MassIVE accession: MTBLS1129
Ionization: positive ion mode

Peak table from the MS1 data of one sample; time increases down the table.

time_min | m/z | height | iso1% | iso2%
4.20 | 593.655 | 3.7e3 | - | -
4.20 | 593.378 | 3.6e3 | - | -
4.20 | 824.104 | 3.3e3 | - | -
4.20 | 593.943 | 5.6e3 | - | -
4.20 | 593.235 | 4.9e3 | - | -
4.20 | 688.936 | 4.7e3 | 96 | -
4.20 | 696.437 | 4.5e3 | - | -
4.20 | 823.516 | 4.4e3 | - | -
4.20 | 600.232 | 4.3e3 | - | -
4.20 | 697.262 | 4.2e3 | - | -
4.20 | 806.690 | 4.1e3 | - | -
4.20 | 606.380 | 4.0e3 | - | -
4.20 | 599.523 | 4.0e3 | - | -
4.20 | 824.314 | 3.8e3 | - | -
4.20 | 600.944 | 3.8e3 | - | -
4.20 | 697.431 | 3.5e3 | - | -
4.20 | 594.509 | 3.5e3 | - | -
4.20 | 213.146 | 3.4e3 | - | -
4.20 | 590.798 | 3.4e3 | - | -
4.20 | 606.665 | 3.4e3 | - | -
4.20 | 599.667 | 3.2e3 | - | -
4.20 | 600.372 | 3.2e3 | - | -
4.20 | 599.382 | 3.1e3 | - | -
4.21 | 471.183 | 2.0e4 | 19 | -
4.21 | 594.085 | 4.4e3 | - | -
4.21 | 606.524 | 4.4e3 | - | -
4.21 | 696.271 | 4.1e3 | 86 | -
4.21 | 703.775 | 3.8e3 | - | -
4.21 | 605.813 | 3.6e3 | - | -
4.21 | 605.671 | 3.4e3 | - | -
4.21 | 231.907 | 6.6e3 | - | -
4.21 | 612.810 | 4.1e3 | - | -
4.21 | 618.955 | 3.3e3 | - | -
4.22 | 357.136 | 4.6e3 | - | -
4.22 | 612.668 | 3.3e3 | - | -
4.22 | 704.600 | 3.1e3 | - | -
4.23 | 266.174 | 4.7e3 | - | -
4.23 | 226.182 | 4.4e3 | - | -
4.25 | 307.181 | 6.9e3 | 22 | -
4.26 | 314.136 | 5.7e3 | 23 | -
4.26 | 932.671 | 3.4e3 | - | -
4.27 | 929.034 | 1.7e4 | - | -
4.27 | 929.218 | 1.3e4 | - | -
4.27 | 438.165 | 1.3e4 | - | -
4.27 | 851.700 | 1.3e4 | - | -
4.27 | 852.038 | 8.1e3 | - | -
4.27 | 929.403 | 7.4e3 | - | -
4.27 | 786.578 | 5.8e3 | - | -
4.27 | 282.907 | 4.4e3 | - | -
4.28 | 929.128 | 1.5e4 | - | -
4.28 | 929.308 | 1.2e4 | - | -
4.28 | 922.396 | 3.3e3 | - | -
4.28 | 851.787 | 1.4e4 | - | -
4.28 | 439.160 | 5.4e3 | - | -
4.29 | 290.074 | 9.2e3 | - | -
4.30 | 202.217 | 7.5e3 | - | -
4.30 | 282.903 | 4.1e3 | - | -
4.31 | 154.991 | 3.1e3 | - | -
4.31 | 257.979 | 6.5e3 | - | -
4.32 | 262.113 | 6.4e3 | - | -
4.32 | 761.586 | 3.4e3 | - | -
4.34 | 282.907 | 4.3e3 | - | -
4.34 | 154.005 | 3.1e3 | - | -
4.35 | 199.184 | 1.1e4 | - | -
4.35 | 262.239 | 7.0e3 | - | -
4.36 | 758.568 | 3.9e3 | - | -
4.36 | 851.784 | 5.2e3 | - | -
4.36 | 274.965 | 3.1e3 | - | -
4.37 | 112.978 | 1.2e4 | - | -
4.39 | 226.218 | 3.1e3 | - | -
4.40 | 163.075 | 4.5e3 | - | -
4.40 | 202.014 | 3.8e3 | - | -
4.40 | 226.215 | 3.3e3 | - | -
4.40 | 323.081 | 3.2e3 | - | -
4.40 | 246.151 | 8.4e3 | - | -
4.40 | 245.138 | 7.9e3 | - | -
4.40 | 231.907 | 6.7e3 | - | -
4.40 | 627.531 | 4.3e3 | - | -
4.41 | 272.936 | 9.9e3 | - | -
4.41 | 177.953 | 3.2e3 | - | -
4.41 | 216.098 | 3.2e3 | - | -
4.42 | 70.013 | 3.2e3 | - | -
4.43 | 236.999 | 3.5e3 | - | -
4.43 | 210.186 | 3.4e3 | - | -
4.45 | 185.023 | 5.2e3 | - | -
4.46 | 282.903 | 4.6e3 | - | -
4.47 | 219.899 | 4.2e3 | - | -
4.48 | 231.907 | 7.0e3 | - | -
4.49 | 219.896 | 4.1e3 | - | -
4.51 | 188.920 | 1.3e4 | - | -
4.51 | 318.880 | 1.2e4 | - | -
4.51 | 280.099 | 9.9e3 | - | -
4.51 | 151.035 | 8.7e3 | - | -
4.51 | 231.910 | 7.7e3 | - | -
4.51 | 262.117 | 5.0e3 | - | -
4.51 | 100.112 | 4.3e3 | - | -
4.52 | 760.581 | 6.0e3 | - | -
4.54 | 181.123 | 3.2e3 | - | -
4.56 | 557.219 | 4.5e3 | 30 | -
4.59 | 282.903 | 4.8e3 | - | -
4.59 | 272.936 | 9.8e3 | - | -
4.60 | 265.190 | 4.2e3 | - | -
4.60 | 287.173 | 1.1e4 | 17 | -
4.63 | 367.135 | 9.6e3 | 17 | -
4.63 | 301.075 | 5.5e3 | 24 | -
4.64 | 250.177 | 1.8e4 | 14 | -
4.64 | 101.948 | 3.4e3 | - | -
4.66 | 279.092 | 1.0e4 | 20 | -
4.68 | 362.191 | 5.8e3 | - | -
4.70 | 271.188 | 8.2e3 | 15 | -
4.70 | 231.910 | 7.1e3 | - | -
4.70 | 282.907 | 4.3e3 | - | -
4.71 | 171.993 | 4.3e3 | - | -
4.71 | 247.176 | 3.8e3 | - | -
4.72 | 344.212 | 4.8e3 | 31 | -
4.72 | 782.563 | 3.9e3 | - | -
4.74 | 308.125 | 4.3e3 | - | -
4.75 | 156.041 | 5.7e3 | - | -
4.75 | 236.999 | 3.6e3 | - | -
4.76 | 282.907 | 4.8e3 | - | -
4.76 | 165.046 | 4.6e3 | - | -
4.77 | 176.554 | 3.3e3 | - | -
4.77 | 603.533 | 3.2e3 | - | -
4.78 | 359.290 | 7.4e3 | 24 | -
4.79 | 239.966 | 1.2e4 | - | -
4.80 | 249.918 | 3.2e3 | - | -
4.83 | 239.969 | 1.2e4 | - | -
4.83 | 272.936 | 1.1e4 | - | -
4.83 | 353.157 | 9.3e3 | 16 | -
4.84 | 82.015 | 4.9e3 | - | -
4.86 | 309.132 | 2.2e4 | 15 | -
4.86 | 255.157 | 4.1e3 | - | -
4.86 | 475.242 | 3.8e3 | - | -
4.88 | 260.925 | 3.4e3 | - | -
4.89 | 231.907 | 6.6e3 | - | -
4.89 | 350.140 | 3.2e3 | - | -
4.90 | 171.140 | 3.4e3 | - | -
4.92 | 208.943 | 5.2e3 | - | -
4.93 | 239.969 | 1.2e4 | - | -
4.93 | 158.961 | 9.7e3 | - | -
4.94 | 318.298 | 4.0e3 | - | -
4.94 | 176.972 | 3.3e3 | - | -
4.94 | 272.933 | 1.0e4 | - | -
4.94 | 256.954 | 4.2e3 | - | -
4.96 | 231.910 | 7.1e3 | - | -
4.96 | 344.221 | 4.6e3 | 25 | -
4.96 | 219.899 | 4.5e3 | - | -
4.97 | 614.181 | 3.4e3 | 34 | -
4.97 | 237.002 | 3.1e3 | - | -
4.98 | 245.080 | 5.0e3 | - | -
4.98 | 358.229 | 3.6e3 | - | -
4.99 | 385.306 | 8.6e3 | 21 | -
4.99 | 288.291 | 8.5e3 | - | -
4.99 | 90.527 | 5.1e3 | - | -
5.01 | 318.878 | 1.2e4 | - | -
5.01 | 231.907 | 8.2e3 | - | -
5.01 | 280.095 | 5.7e3 | - | -
5.01 | 375.212 | 4.9e3 | - | -
5.01 | 100.112 | 4.7e3 | - | -
5.02 | 169.046 | 5.7e3 | - | -
5.02 | 272.933 | 1.0e4 | - | -
5.03 | 282.907 | 4.7e3 | - | -
5.03 | 272.257 | 8.3e3 | - | -
5.03 | 254.246 | 4.9e3 | 18 | -
5.04 | 167.549 | 3.4e3 | - | -
5.04 | 260.238 | 3.1e3 | - | -
5.05 | 254.249 | 4.9e3 | 18 | -
5.06 | 603.535 | 3.4e3 | - | -
5.06 | 236.999 | 3.3e3 | - | -
5.09 | 257.975 | 5.3e3 | - | -
5.10 | 218.151 | 4.8e3 | - | -
5.10 | 216.950 | 3.5e3 | - | -
5.10 | 443.232 | 7.2e3 | 29 | -
5.11 | 535.205 | 1.2e4 | 25 | 97
5.11 | 318.105 | 8.3e3 | 14 | 50
5.11 | 244.264 | 3.3e3 | - | -
5.13 | 282.907 | 5.0e3 | - | -
5.13 | 168.024 | 3.5e3 | - | -
5.14 | 219.896 | 4.3e3 | - | -
5.16 | 254.249 | 5.9e3 | - | -
5.17 | 214.252 | 1.2e4 | - | -
5.17 | 272.936 | 1.0e4 | - | -
5.17 | 350.988 | 4.8e3 | - | -
5.17 | 348.989 | 4.8e3 | - | -
5.17 | 348.214 | 4.2e3 | 30 | -
5.17 | 327.008 | 3.1e3 | - | -
5.19 | 327.178 | 4.8e3 | - | -
5.19 | 790.555 | 3.5e3 | - | -
5.19 | 419.239 | 3.7e3 | - | -
5.20 | 379.216 | 5.0e3 | 29 | -
5.20 | 90.527 | 5.4e3 | - | -
5.20 | 388.305 | 3.5e3 | 24 | -
5.21 | 282.903 | 5.0e3 | - | -
5.21 | 219.896 | 4.4e3 | - | -
5.21 | 288.291 | 3.4e3 | - | -
5.23 | 230.249 | 2.1e4 | 16 | -
5.23 | 228.267 | 4.0e3 | - | -
5.24 | 344.279 | 8.3e3 | 20 | -
5.25 | 184.003 | 1.3e4 | - | -
5.25 | 134.117 | 8.6e3 | - | -
